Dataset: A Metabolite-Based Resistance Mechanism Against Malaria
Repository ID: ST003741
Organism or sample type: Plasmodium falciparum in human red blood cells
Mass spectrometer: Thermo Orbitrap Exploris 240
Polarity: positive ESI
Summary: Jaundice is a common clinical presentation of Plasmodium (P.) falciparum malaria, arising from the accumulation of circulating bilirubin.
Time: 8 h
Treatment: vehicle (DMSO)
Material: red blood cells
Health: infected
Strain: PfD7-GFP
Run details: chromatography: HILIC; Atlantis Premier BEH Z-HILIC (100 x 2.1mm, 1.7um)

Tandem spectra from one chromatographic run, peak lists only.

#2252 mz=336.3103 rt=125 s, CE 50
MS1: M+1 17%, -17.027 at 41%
peak_mz	319.797	241.828	228.430	139.755
relative abundance	93	74	100	88

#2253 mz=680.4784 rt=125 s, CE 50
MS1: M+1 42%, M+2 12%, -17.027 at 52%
peak_mz	109.401	100.890	100.536	93.264	76.631	76.485	72.768
relative abundance	75	100	65	66	62	74	76

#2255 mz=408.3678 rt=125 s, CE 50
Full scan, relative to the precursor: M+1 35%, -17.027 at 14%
peak_mz	168.485	141.571	91.347	71.138	66.502	60.511
relative abundance	82	93	89	93	100	94

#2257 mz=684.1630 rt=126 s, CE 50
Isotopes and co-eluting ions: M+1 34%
peak_mz	656.166	638.155	612.182	594.168	579.148	550.182	521.140	498.152	488.392	483.125	482.116
relative abundance	19	15	19	65	14	11	100	20	8	10	9

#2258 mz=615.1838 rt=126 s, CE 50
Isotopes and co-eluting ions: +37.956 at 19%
peak_mz	615.183	557.161	556.170	555.170	498.150	497.156	496.151	495.145	483.137	482.131	481.127	480.120	467.105	437.100	78.994
relative abundance	100	28	77	4	24	80	54	10	6	15	9	7	5	3	3

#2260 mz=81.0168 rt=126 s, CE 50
peak_mz	81.017	65.994	63.006
relative abundance	100	21	8

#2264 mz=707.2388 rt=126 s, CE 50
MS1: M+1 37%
peak_mz	617.175	544.481	498.145	286.636	135.296
relative abundance	100	69	73	89	63

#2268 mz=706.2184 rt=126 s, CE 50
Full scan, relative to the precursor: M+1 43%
peak_mz	616.181	557.158	498.150	497.140	137.053
relative abundance	100	84	67	62	41

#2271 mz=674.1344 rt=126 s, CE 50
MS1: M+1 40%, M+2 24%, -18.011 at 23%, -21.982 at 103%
peak_mz	616.177	557.165	521.136	498.150	497.143	119.055
relative abundance	85	100	40	90	44	25

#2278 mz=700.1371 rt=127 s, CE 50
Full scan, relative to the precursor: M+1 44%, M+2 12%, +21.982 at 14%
peak_mz	341.834	208.303	134.843	94.788	81.909
relative abundance	100	91	89	93	93

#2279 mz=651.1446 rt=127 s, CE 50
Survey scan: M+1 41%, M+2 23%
peak_mz	651.144	616.176	615.167	600.145	592.132	557.161	556.158	542.140	541.129	498.148	497.141	496.134	483.127	482.119	482.037	481.111	456.307	440.695	337.384	97.990	85.963
relative abundance	28	16	100	8	16	56	15	35	22	53	60	14	52	30	8	8	8	8	8	7	8

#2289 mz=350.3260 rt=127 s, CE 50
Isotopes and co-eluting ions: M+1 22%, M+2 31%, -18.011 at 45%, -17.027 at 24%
peak_mz	275.030	137.761	127.792	118.227	110.567	53.587	50.994
relative abundance	100	88	85	89	87	82	100

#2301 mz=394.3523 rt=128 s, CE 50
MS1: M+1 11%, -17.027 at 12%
peak_mz	394.347	323.261	149.760	94.599	58.088
relative abundance	75	100	61	89	57

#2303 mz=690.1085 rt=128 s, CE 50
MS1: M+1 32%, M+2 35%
peak_mz	616.177	557.166	498.153	497.151	360.071	110.053
relative abundance	88	100	76	40	31	36

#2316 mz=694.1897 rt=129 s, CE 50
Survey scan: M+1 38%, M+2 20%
peak_mz	616.182	557.166	500.797	498.151	497.143	264.201	221.207
relative abundance	100	63	23	52	30	24	21

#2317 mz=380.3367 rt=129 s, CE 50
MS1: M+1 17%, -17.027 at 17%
peak_mz	261.079	228.435	165.323	160.111	159.269	121.754	84.900	73.687	62.722	51.499	50.892	50.797
relative abundance	100	90	80	81	89	79	98	79	83	69	68	78

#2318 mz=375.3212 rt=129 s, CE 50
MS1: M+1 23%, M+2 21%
peak_mz	279.381	259.861	71.795	55.741
relative abundance	91	100	88	93

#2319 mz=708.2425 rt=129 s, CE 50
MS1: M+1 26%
peak_mz	551.324	495.266	449.039	439.205	383.140	327.078	126.019	82.091	77.923
relative abundance	100	75	46	48	66	94	43	50	46

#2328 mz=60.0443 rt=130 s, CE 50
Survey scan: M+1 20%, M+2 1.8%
peak_mz	60.044	43.018	42.034
relative abundance	100	38	1

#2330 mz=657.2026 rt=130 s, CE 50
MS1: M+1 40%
peak_mz	631.878	553.840	190.177	94.875
relative abundance	92	87	100	86

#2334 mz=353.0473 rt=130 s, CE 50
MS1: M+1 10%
peak_mz	353.048	271.076	165.178	109.902
relative abundance	100	37	17	19

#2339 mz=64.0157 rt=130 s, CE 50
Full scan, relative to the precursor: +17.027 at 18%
peak_mz	62.000	42.235
relative abundance	100	100

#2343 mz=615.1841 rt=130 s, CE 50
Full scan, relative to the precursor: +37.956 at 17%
peak_mz	615.184	557.164	556.171	555.170	498.152	497.156	496.150	495.147	483.126	482.134	481.129	480.118	468.112	467.109	318.669	314.912	208.029	172.878
relative abundance	100	23	80	9	25	92	65	12	8	16	9	5	7	5	4	4	4	5

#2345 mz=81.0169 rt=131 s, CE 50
peak_mz	81.017	65.994	63.006	56.914
relative abundance	100	16	7	6

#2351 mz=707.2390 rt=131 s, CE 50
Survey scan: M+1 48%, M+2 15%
peak_mz	422.388	357.836	305.888	228.740	223.958
relative abundance	75	87	84	100	83

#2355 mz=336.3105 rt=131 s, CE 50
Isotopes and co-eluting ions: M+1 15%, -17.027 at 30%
peak_mz	228.431	226.833	196.686	114.773	61.835
relative abundance	100	59	68	61	59

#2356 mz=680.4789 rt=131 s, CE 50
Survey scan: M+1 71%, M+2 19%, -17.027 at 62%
peak_mz	470.059	220.232	113.105
relative abundance	100	92	95

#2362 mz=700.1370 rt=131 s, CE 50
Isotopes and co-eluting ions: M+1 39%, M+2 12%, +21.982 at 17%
peak_mz	610.151	465.664	434.882	421.887	124.999	80.105	75.956
relative abundance	100	73	75	71	56	69	70

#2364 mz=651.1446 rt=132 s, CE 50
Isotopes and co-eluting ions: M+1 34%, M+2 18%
peak_mz	651.145	616.171	615.167	592.134	557.162	556.160	542.143	541.132	498.150	497.141	496.134	483.125	482.120	481.112	420.954	178.130	161.973	95.026
relative abundance	34	14	100	19	84	15	28	18	61	62	13	61	33	11	10	11	10	12

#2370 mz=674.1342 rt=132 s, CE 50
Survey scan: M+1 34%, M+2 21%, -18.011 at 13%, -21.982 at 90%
peak_mz	616.177	557.164	521.143	498.151	497.153	374.309	192.805	90.975	78.042
relative abundance	100	88	46	84	46	38	31	33	30
